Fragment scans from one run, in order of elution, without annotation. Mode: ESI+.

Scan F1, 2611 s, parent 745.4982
# ProductMz,height (%)
184.129,5
191.100,62
219.192,19
269.209,5
325.239,9
329.108,5
363.274,5
410.316,33
459.057,4
466.345,6
508.471,4
531.331,8
532.377,24
563.365,4
587.240,5
588.427,35
604.703,21
644.322,100
647.471,9
660.516,4
682.728,5
685.669,4
699.653,15
700.554,76
714.909,4
727.470,18
728.601,15
736.388,4

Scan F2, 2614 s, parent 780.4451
# ProductMz,height (%)
160.166,9
184.110,9
364.301,6
392.399,8
405.861,6
433.276,5
495.756,14
507.536,16
509.614,56
521.557,20
523.451,19
535.664,28
537.588,11
549.894,6
563.540,10
597.420,9
621.296,6
639.656,7
653.725,7
695.592,7
717.545,10
721.596,13
722.528,8
737.603,8
744.659,8
762.517,100
763.631,14
770.908,6

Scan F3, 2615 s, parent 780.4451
# ProductMz,height (%)
160.024,9
184.040,9
389.436,6
394.423,10
495.507,17
507.588,24
509.596,88
521.647,31
523.508,29
535.565,22
536.563,6
537.622,31
549.777,7
551.770,11
552.465,7
563.541,9
639.700,11
669.535,10
683.606,7
696.293,7
720.501,6
721.656,33
722.525,15
744.707,7
761.005,7
762.426,100
763.571,34
764.535,11

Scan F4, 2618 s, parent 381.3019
# ProductMz,height (%)
151.159,6
177.145,3
185.165,4
195.130,7
197.194,4
207.233,3
239.232,4
247.288,6
281.252,4
283.317,4
307.325,6
318.337,4
320.322,4
321.325,6
324.338,4
325.393,9
330.351,3
335.348,5
336.261,3
345.330,20
363.330,100
364.241,4

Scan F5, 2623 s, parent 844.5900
# ProductMz,height (%)
219.265,17
504.970,13
521.409,27
531.501,12
538.087,10
539.595,16
547.705,43
549.444,26
559.592,17
560.409,17
572.336,11
573.727,100
575.681,12
586.710,16
587.602,22
588.572,22
589.771,15
601.598,18
726.649,13
738.292,10
739.328,15
771.041,9
788.676,12
801.418,25
808.699,20
809.773,32
826.856,41
827.661,30

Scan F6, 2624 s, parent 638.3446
# ProductMz,height (%)
337.030,4
393.092,9
394.094,6
509.172,5
525.186,5
526.189,26
581.249,13
582.252,100
621.313,3

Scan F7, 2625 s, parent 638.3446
# ProductMz,height (%)
526.231,3
581.299,13
582.310,90
583.411,3
621.353,100

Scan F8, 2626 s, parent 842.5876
# ProductMz,height (%)
276.181,14
490.039,20
495.721,15
523.591,47
557.504,35
559.489,60
560.590,29
571.529,56
573.613,16
585.648,100
586.608,44
587.608,40
599.646,54
600.587,27
601.388,15
641.627,16
720.274,17
722.283,16
731.254,15
732.763,16
784.587,38
802.459,19
805.208,15
807.876,28
822.791,14
824.539,73
825.611,72
826.245,34

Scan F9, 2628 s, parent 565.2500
# ProductMz,height (%)
215.168,3
241.157,3
271.175,10
279.054,6
281.250,5
309.315,5
335.146,16
453.094,8
509.212,100

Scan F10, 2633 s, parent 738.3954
# ProductMz,height (%)
229.012,3
378.293,4
532.325,14
548.251,100
597.548,9
651.347,3
682.317,16
720.040,4

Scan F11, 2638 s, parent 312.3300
# ProductMz,height (%)
98.133,4
124.155,4
125.140,3
139.181,6
151.132,4
163.053,4
181.235,4
200.114,9
214.214,6
239.283,13
240.225,52
257.303,4
258.256,36
277.270,43
295.280,100

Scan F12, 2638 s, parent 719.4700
# ProductMz,height (%)
164.064,4
184.075,100
185.079,13
191.145,13
192.148,13
268.786,3
378.887,3
442.305,4
468.096,3
716.163,4

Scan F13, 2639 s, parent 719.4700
# ProductMz,height (%)
184.104,6
191.205,6
192.140,4
413.399,4
533.459,4
534.357,3
578.721,8
590.430,4
645.547,8
646.444,26
701.583,11
702.509,100

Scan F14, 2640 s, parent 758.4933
# ProductMz,height (%)
184.035,100
184.825,7
280.960,13
312.298,13
355.030,5
429.151,10
447.281,6
501.686,3
503.046,17
504.518,3
507.395,3
520.147,5
577.753,4
617.576,12
660.240,4
661.491,4
687.248,3
713.455,5
722.137,6
723.626,5
739.848,4
740.667,19
741.527,7

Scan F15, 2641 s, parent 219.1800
# ProductMz,height (%)
95.050,5
105.046,5
141.002,36
203.145,3
219.177,100

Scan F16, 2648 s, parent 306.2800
# ProductMz,height (%)
81.074,7
123.125,15
137.026,14
138.167,7
151.190,5
184.154,6
206.903,5
207.905,6
217.167,3
223.966,5
235.031,5
236.278,10
243.221,4
245.310,12
251.141,10
252.288,7
260.267,14
260.875,4
262.195,10
263.789,24
278.210,16
286.070,6
288.318,100
289.248,46
297.709,17

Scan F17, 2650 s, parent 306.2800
# ProductMz,height (%)
94.125,5
95.118,9
123.112,13
134.994,9
151.115,24
165.147,14
166.143,15
175.024,10
177.095,4
192.802,4
204.176,11
209.105,6
231.246,13
241.259,4
245.174,8
246.253,4
247.246,8
260.132,23
264.150,14
287.294,17
288.250,100
289.256,80
297.254,47

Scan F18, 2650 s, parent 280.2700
# ProductMz,height (%)
95.087,8
97.102,5
109.102,11
114.093,6
121.102,5
123.118,8
128.108,6
133.103,4
135.118,6
137.134,5
142.124,5
147.118,4
149.134,6
151.150,6
156.140,4
161.134,5
163.150,6
165.165,7
170.156,4
175.150,4
179.181,5
184.171,4
189.166,4
198.187,4
221.229,4
245.229,45
263.240,70
280.266,100

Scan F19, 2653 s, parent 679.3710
# ProductMz,height (%)
184.006,31
185.056,19
245.238,15
291.244,21
299.153,25
340.399,10
369.207,32
416.416,18
436.983,26
491.504,39
513.443,20
516.535,19
533.580,15
564.525,23
575.685,24
590.673,13
607.418,12
616.753,20
617.919,30
621.758,69
623.497,96
643.101,30
660.720,43
661.601,100
662.443,23
665.183,37

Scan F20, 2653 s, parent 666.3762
# ProductMz,height (%)
223.054,4
271.208,7
279.117,8
335.181,11
433.158,5
453.128,7
509.190,40
565.255,15
621.317,100

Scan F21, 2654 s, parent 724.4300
# ProductMz,height (%)
135.082,6
149.097,3
191.145,18
192.148,13
213.127,61
214.130,44
215.134,9
532.284,26
533.287,90
534.289,100
724.428,85

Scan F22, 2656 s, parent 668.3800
# ProductMz,height (%)
335.180,3
336.184,5
510.194,12
511.196,17
566.258,6
567.260,16
622.320,12
623.323,100

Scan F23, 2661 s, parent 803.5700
# ProductMz,height (%)
203.195,10
204.181,4
219.176,100
220.169,77
221.244,23
413.334,4
545.537,4
546.545,10
547.467,4
560.580,7
561.451,7
573.592,5
674.311,3
710.175,4
729.682,5
730.595,20
743.601,4
767.815,4
768.794,4
783.838,3
785.417,26
786.545,67

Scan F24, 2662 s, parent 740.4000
# ProductMz,height (%)
467.527,4
484.436,6
495.564,18
509.612,6
523.560,8
548.468,4
549.290,23
550.312,67
599.605,100
680.778,6
681.658,14
683.528,8
687.577,6
722.722,18
723.579,12
728.709,3
734.942,4

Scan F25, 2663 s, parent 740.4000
# ProductMz,height (%)
313.205,4
467.463,5
486.340,4
495.587,13
509.477,10
521.512,3
522.508,5
523.535,7
548.343,5
549.260,22
550.292,69
551.174,6
599.543,100
635.131,4
679.861,4
681.569,7
682.677,4
683.313,9
694.661,3
718.255,4
722.567,16
723.599,23

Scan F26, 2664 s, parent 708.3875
# ProductMz,height (%)
621.301,100
663.429,51
667.324,25
691.522,4

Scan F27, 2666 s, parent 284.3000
# ProductMz,height (%)
178.200,7
181.189,7
228.196,3
239.256,3
247.290,5
248.257,21
249.258,61
256.189,5
266.326,32
267.267,100

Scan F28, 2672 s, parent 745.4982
# ProductMz,height (%)
191.136,73
269.220,5
325.326,6
410.224,30
452.217,3
508.393,9
530.717,4
532.187,37
588.414,31
604.099,3
604.803,5
642.541,4
644.387,100
699.756,15
700.524,79
728.439,3

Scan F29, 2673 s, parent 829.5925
# ProductMz,height (%)
192.092,3
200.027,4
215.079,3
219.176,100
243.232,3
247.728,3
318.806,4
333.945,3
341.111,3
573.495,6
671.877,4

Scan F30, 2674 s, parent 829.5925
# ProductMz,height (%)
219.118,100
311.251,3
497.253,4
545.363,8
551.656,6
553.521,4
559.749,4
571.432,8
572.629,16
573.571,38
574.641,12
587.549,10
600.657,5
601.703,9
625.480,3
644.401,6
710.656,4
713.277,3
718.538,4
744.472,3
755.556,3
769.702,3
770.766,7
773.333,9
783.628,4
807.300,4
811.139,11
811.852,9

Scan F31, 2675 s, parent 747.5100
# ProductMz,height (%)
113.940,6
135.082,24
149.098,9
164.153,6
179.811,5
184.075,100
185.080,9
191.145,90
192.148,64
193.151,11
231.271,6
233.968,5
554.293,6
603.253,6
620.349,6
671.577,6
701.113,6

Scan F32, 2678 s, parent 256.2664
# ProductMz,height (%)
71.101,4
95.078,3
113.981,5
139.132,5
158.204,12
179.950,10
184.141,9
196.208,19
210.150,21
211.150,14
229.222,5
238.114,100

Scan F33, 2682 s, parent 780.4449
# ProductMz,height (%)
184.013,21
299.163,8
367.008,10
390.789,9
443.376,9
481.901,11
495.483,14
502.295,8
507.498,25
509.561,90
521.590,25
523.610,26
535.580,30
537.500,34
549.543,14
563.781,8
565.703,11
621.640,8
639.554,13
659.875,8
674.414,29
675.602,8
721.699,34
722.476,100
736.940,23
744.287,9
762.310,94
763.658,39

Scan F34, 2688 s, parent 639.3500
# ProductMz,height (%)
96.060,5
103.971,6
163.819,5
222.770,5
255.808,6
312.300,10
331.134,15
369.181,7
375.091,6
387.199,12
394.094,8
398.231,6
421.431,8
433.107,6
433.160,16
526.189,12
527.191,22
531.023,6
578.978,6
582.255,17
583.255,100

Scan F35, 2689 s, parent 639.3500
# ProductMz,height (%)
311.277,6
312.241,4
387.237,4
433.178,16
582.333,23
583.292,81
621.591,6
622.383,100

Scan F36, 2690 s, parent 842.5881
# ProductMz,height (%)
345.360,18
463.464,25
476.556,22
485.549,16
514.031,24
558.197,29
571.553,46
573.708,24
575.198,29
585.444,62
586.663,24
587.539,47
588.618,23
600.606,30
632.442,21
634.319,16
713.763,18
716.578,23
722.531,57
737.729,19
753.558,25
755.942,19
782.808,30
790.997,17
799.537,24
824.438,58
825.540,100
826.351,18

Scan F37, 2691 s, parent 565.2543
# ProductMz,height (%)
215.092,4
241.233,4
271.195,11
279.097,7
335.182,18
453.182,7
509.237,100

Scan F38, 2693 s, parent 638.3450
# ProductMz,height (%)
117.054,4
189.172,3
195.885,3
230.210,3
240.199,3
261.879,3
274.788,4
311.299,9
393.091,11
394.094,8
396.192,4
432.418,4
525.187,11
525.638,4
526.189,26
532.234,4
532.778,3
555.501,4
581.248,14
582.252,100

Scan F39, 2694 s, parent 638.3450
# ProductMz,height (%)
581.310,12
582.280,82
621.328,100

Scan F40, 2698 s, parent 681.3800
# ProductMz,height (%)
194.938,5
313.287,5
327.274,5
414.948,4
435.249,7
543.026,4
548.362,5
582.377,4
596.186,6
597.682,5
616.323,4
621.400,17
622.446,100
623.291,3
625.357,4
645.364,4
646.476,5
648.873,4
652.366,3
663.541,16
664.419,10

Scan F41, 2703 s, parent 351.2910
# ProductMz,height (%)
135.132,11
139.156,7
141.142,5
151.131,16
157.113,6
165.189,7
179.208,10
191.230,11
197.143,6
205.077,5
207.219,8
225.264,6
227.248,8
235.220,9
253.221,7
277.295,9
289.272,9
291.201,22
293.261,6
295.224,13
297.233,7
301.363,7
305.341,12
307.336,9
309.068,9
315.316,21
333.330,100
334.327,44

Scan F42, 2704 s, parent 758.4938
# ProductMz,height (%)
184.077,100
219.031,7
220.142,9
280.952,58
341.188,20
355.141,8
429.144,24
429.840,7
430.676,7
433.110,9
434.422,11
476.275,9
491.357,7
503.248,53
504.226,17
540.361,7
611.263,7
639.557,77
643.433,10
674.173,14
691.060,8
699.523,15
702.462,8
722.620,7
728.853,15
740.360,18
741.654,29
749.431,11

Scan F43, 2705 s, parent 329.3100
# ProductMz,height (%)
98.985,100
174.994,26
176.991,14
195.038,21
268.266,13
268.953,3

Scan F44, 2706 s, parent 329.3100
# ProductMz,height (%)
175.033,10
177.072,8
251.070,59
252.042,4
252.927,100
268.233,21
269.280,4
311.144,43

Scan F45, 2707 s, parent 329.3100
# ProductMz,height (%)
175.033,18
177.011,5
250.938,42
252.996,100
253.791,4
268.317,14
311.196,31
312.293,4

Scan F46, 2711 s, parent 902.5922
# ProductMz,height (%)
603.607,100
605.762,5
621.338,4
633.702,4
772.860,3
818.068,4
884.935,4
885.929,15

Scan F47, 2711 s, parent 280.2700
# ProductMz,height (%)
95.087,11
97.102,6
109.102,11
114.093,8
121.103,5
123.118,9
128.108,7
133.102,5
135.118,7
137.134,6
142.124,6
147.118,6
149.134,8
151.150,6
156.140,5
161.134,5
163.150,7
165.166,8
170.155,4
175.150,5
179.181,7
184.171,5
189.166,4
198.187,4
221.229,5
245.229,50
263.240,73
280.267,100

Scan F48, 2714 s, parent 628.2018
# ProductMz,height (%)
221.985,13
223.251,11
276.165,11
311.300,11
327.209,12
336.130,10
342.368,50
349.057,13
355.082,15
371.109,100
415.280,13
425.316,11
445.202,13
455.420,11
470.417,11
503.168,18
516.308,10
524.039,10
543.049,21
568.458,16
571.450,21
572.446,29
586.063,10
593.435,10
605.489,13
609.715,34
610.446,55
611.540,69

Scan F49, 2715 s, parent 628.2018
# ProductMz,height (%)
269.209,7
283.275,7
291.155,6
293.132,6
341.377,100
342.368,11
344.348,10
355.155,20
371.236,25
414.467,9
415.289,12
439.255,9
445.164,10
453.255,18
510.545,9
521.563,7
523.714,9
543.087,12
547.522,8
555.363,8
565.570,13
570.764,11
592.242,7
593.372,18
609.910,18
610.765,38
611.547,49
616.590,8

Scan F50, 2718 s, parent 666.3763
# ProductMz,height (%)
223.054,4
271.209,7
279.117,9
335.181,12
433.158,5
453.128,7
509.190,40
565.254,17
621.317,100

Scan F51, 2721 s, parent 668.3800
# ProductMz,height (%)
223.054,4
272.213,3
279.118,4
280.121,6
336.184,4
337.187,3
434.163,3
435.164,4
454.131,5
455.134,5
509.192,3
510.194,17
511.197,29
566.259,3
567.260,10
622.320,12
623.324,100

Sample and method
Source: Mus musculus
MS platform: LTQ Orbitrap Velos
Preparation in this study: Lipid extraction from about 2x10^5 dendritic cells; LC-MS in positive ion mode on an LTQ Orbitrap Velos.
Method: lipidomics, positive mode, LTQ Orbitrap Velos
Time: 8 h
Treatment: mock inoculum
Material: dendritic cells
Dataset: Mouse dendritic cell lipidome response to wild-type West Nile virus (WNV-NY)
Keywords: omics, proteomics, West Nile virus
